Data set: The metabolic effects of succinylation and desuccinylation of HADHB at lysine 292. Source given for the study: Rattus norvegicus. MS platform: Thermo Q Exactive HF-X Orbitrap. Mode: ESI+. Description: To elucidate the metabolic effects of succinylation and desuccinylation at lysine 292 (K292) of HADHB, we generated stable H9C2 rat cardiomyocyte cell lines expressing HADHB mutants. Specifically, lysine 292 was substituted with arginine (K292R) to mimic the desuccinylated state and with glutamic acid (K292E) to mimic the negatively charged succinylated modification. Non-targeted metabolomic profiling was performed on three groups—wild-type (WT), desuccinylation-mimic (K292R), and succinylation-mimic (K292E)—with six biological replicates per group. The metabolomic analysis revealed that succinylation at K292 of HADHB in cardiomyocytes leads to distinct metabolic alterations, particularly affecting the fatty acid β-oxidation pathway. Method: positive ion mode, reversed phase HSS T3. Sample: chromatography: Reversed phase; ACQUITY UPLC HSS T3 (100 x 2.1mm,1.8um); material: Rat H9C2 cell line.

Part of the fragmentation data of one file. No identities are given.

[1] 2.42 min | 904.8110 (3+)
301.0218	100
758.3220	82
226.1193	78
241.0806	75
235.1178	70
312.1177	50
202.0838	46
443.1664	43
259.0930	42
273.4770	40
242.0843	39
313.1205	39
888.4883	38
926.3914	38
204.0878	36
511.5698	35
200.1032	34
298.3043	33
411.6800	33
248.7322	32

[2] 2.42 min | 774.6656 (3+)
427.0671	100
227.0052	72
301.0498	54
392.0390	40
259.0929	33
325.1188	25
558.5466	24
260.0987	23
840.2786	23
241.0806	22
193.4057	20
933.0559	19
178.1580	19
325.2321	19
206.6851	19
331.1290	18
255.6753	18

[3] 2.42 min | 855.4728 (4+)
301.0499	100
301.0106	91
309.1556	75
428.1557	68
1521.7482	65
444.2501	65
325.7491	51
280.1661	51
240.1351	45
261.4277	45

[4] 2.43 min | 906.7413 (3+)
355.1644	100
227.1044	93
199.1072	67
301.0498	49
301.0162	48
332.1469	36
240.0991	36
426.6475	34
208.1087	34
201.0853	32
1252.5790	32
226.1558	31
799.0560	30
331.0320	29
514.0381	29
695.6669	26

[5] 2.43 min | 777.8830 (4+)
301.0442	100
447.3419	38
561.9204	36
745.4199	33
216.6249	33
387.1603	32
737.2725	32
321.4251	29

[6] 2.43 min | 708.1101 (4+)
240.1351	100
230.1137	78
830.8925	77
216.1329	74
195.1118	70
301.0218	65
258.1108	62
240.0991	62
313.1860	57
222.1250	52
442.2265	49
195.0767	49
424.2264	48
198.1246	45
717.3348	42
213.1220	41
323.1704	41
397.8101	39
213.0886	39
452.2161	39
814.3792	39
671.3476	38
217.0808	38
203.1023	38
341.1439	37
212.1036	37
225.0862	36
480.2444	36
214.5452	33
273.7102	32

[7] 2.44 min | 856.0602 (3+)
301.0442	100
227.1007	54
427.1493	51
258.1064	49
1430.5388	43
713.3502	43
1629.4253	43
2472.0798	40
444.2500	37
226.1193	36
1170.5603	36
359.4200	35
178.6927	35
180.4701	32

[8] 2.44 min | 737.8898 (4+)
301.0386	100
887.9769	42
499.9467	38
549.1444	35
331.8741	30

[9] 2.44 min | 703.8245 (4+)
301.0330	100
378.8963	79
251.1714	33

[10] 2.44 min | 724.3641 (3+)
301.0161	100
152.0557	64
155.0811	54
985.9966	52
274.0215	46
488.7153	46
221.0486	44
544.2592	44
334.8338	43
224.3665	42

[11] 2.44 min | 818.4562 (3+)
818.4492	100
301.0161	42
301.0554	36
2222.1597	23
296.7836	20

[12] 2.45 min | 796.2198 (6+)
596.3579	100
3235.5706	64
764.4340	62
563.2239	59
382.7255	56
1039.7849	55
667.3878	52
474.5784	50

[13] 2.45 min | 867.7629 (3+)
301.0162	100
301.0610	76
561.9203	51
851.5828	51
299.0746	48
472.7303	45
458.5059	44

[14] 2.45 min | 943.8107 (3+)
945.3568	100
301.0218	45
401.1357	19
592.2828	19
1096.9264	19
243.8774	18
413.7502	18
521.4105	17
379.4035	16

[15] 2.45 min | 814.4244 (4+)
301.0443	100
538.2575	79
295.0949	71
318.1591	68
2149.8674	57
960.2551	49
355.0710	49
226.1559	47
778.8609	43

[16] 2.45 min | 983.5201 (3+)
301.0330	100
292.4892	36
2532.6797	34
2241.7424	34
2468.2581	33
546.6525	32

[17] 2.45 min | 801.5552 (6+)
4612.1802	100
3374.4338	91
1046.7301	83
845.3746	75
1034.8356	72

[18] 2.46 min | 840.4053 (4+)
301.0386	100
1968.4304	33
295.0949	31
2277.6030	30
874.1646	26
1094.9790	26

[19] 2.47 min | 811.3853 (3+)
811.3945	100
301.0330	27
630.8168	12
641.2863	12
1288.9988	11
607.7916	10
306.3217	10
361.6541	10
1339.2052	10
586.5834	10
519.2062	10
189.0680	9

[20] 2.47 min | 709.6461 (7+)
478.7794	100
398.8171	74
416.8300	54
397.8357	43
3476.4326	36
2573.5315	27
414.3471	22
1677.7834	22
989.2955	22
2420.5183	22
1881.9486	21

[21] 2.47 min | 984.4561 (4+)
301.0386	100
269.9623	41
1420.0261	40

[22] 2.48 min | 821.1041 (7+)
394.0048	100
4615.2080	51
2326.5701	45
1224.3223	43
793.3643	41
632.8116	40

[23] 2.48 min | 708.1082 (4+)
301.0218	100
240.1351	67
303.1013	64
301.0554	63
476.7723	60
226.1193	59
1870.4327	57
1816.9843	56
258.1108	56
230.1137	55
378.8963	53
374.1357	52
342.7118	52
216.1329	52
496.9720	46

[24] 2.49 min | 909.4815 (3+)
428.2127	100
301.0386	86
235.1178	70
226.1193	66
2726.4866	35
200.1032	33
659.8271	33
564.9065	32
1502.4961	31
286.8217	31
577.3601	30
362.5491	29
1289.7941	29

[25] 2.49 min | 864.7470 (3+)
301.0554	100
301.0162	90
1028.9640	71
1191.5612	67
184.1081	60
1029.4957	52
635.3311	51
250.1193	49
739.7717	46
298.1108	44
308.7766	43

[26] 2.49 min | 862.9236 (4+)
652.3049	100
1021.8439	65
301.0162	63
816.9300	58
242.1126	44
457.1914	42
301.0499	39
1021.4934	38
2547.1082	37
970.4944	36
309.8512	36
252.1314	35
817.4315	33
458.2005	33
315.6880	31
763.4139	31
504.2463	31

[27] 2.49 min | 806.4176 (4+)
459.0671	100
301.0218	46
250.0938	41
361.0863	35
301.0555	24
1548.8049	24
538.2709	22
3190.2156	22
801.2185	21
750.6248	20
256.3261	18
339.0567	18

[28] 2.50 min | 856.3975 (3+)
301.0218	100
187.1075	89
240.1351	88
250.0938	77
683.0765	66
340.1585	63
208.6221	59
1171.2485	59
264.5547	59
673.1625	59
299.4413	58
427.4337	58
226.1558	57

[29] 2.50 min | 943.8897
670.4895	100

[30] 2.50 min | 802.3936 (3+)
301.0218	100
242.1126	62
224.1034	54
973.9437	39
227.1007	39
226.1193	38
169.1320	38
348.0726	33

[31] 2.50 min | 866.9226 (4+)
301.0274	100
788.8497	39
376.9090	37

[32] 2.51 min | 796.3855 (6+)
539.3315	100
525.3049	85
3609.2871	85
391.7059	73

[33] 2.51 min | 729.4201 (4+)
303.1352	100
729.4111	18
226.1556	17
430.2250	16
348.0718	16
201.0697	13
301.0386	8
226.1193	4
303.0957	3
297.1957	3
596.3735	3
302.5131	3
871.3965	3
407.8423	3
996.4489	3
254.3115	3
316.9684	2
209.1568	2

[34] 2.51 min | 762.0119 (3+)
187.0718	100
301.0442	96
159.0772	71
241.0846	50
1378.1235	45
312.1177	40
226.1193	39
745.2887	37
509.5511	36
301.0105	34
782.4432	34

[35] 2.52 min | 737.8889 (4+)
301.0330	100
429.2706	31
2096.1084	29
874.1645	28
1352.8293	26
205.6555	24

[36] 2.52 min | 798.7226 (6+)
354.1749	100
3709.5601	40
524.2853	39
792.5732	36
422.7110	35

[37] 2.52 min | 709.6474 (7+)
478.7791	100
416.8300	96
398.8171	79
495.7848	37
397.8357	34
3322.8467	33
3142.5906	30
1698.5575	29
554.7963	28
402.7794	28
1069.8644	26
625.3925	25
411.6083	25
346.3572	22

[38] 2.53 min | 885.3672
476.6048	100
434.5996	89
514.5139	88

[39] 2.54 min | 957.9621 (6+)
4575.0815	100
2619.4048	96
4581.0674	96
782.9135	89
3292.2170	86
536.5056	74

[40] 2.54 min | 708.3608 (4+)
301.0498	100
303.1013	78
199.1072	57
710.8615	53
240.1351	50
708.3655	43
257.2006	41
314.1820	40
347.8567	39
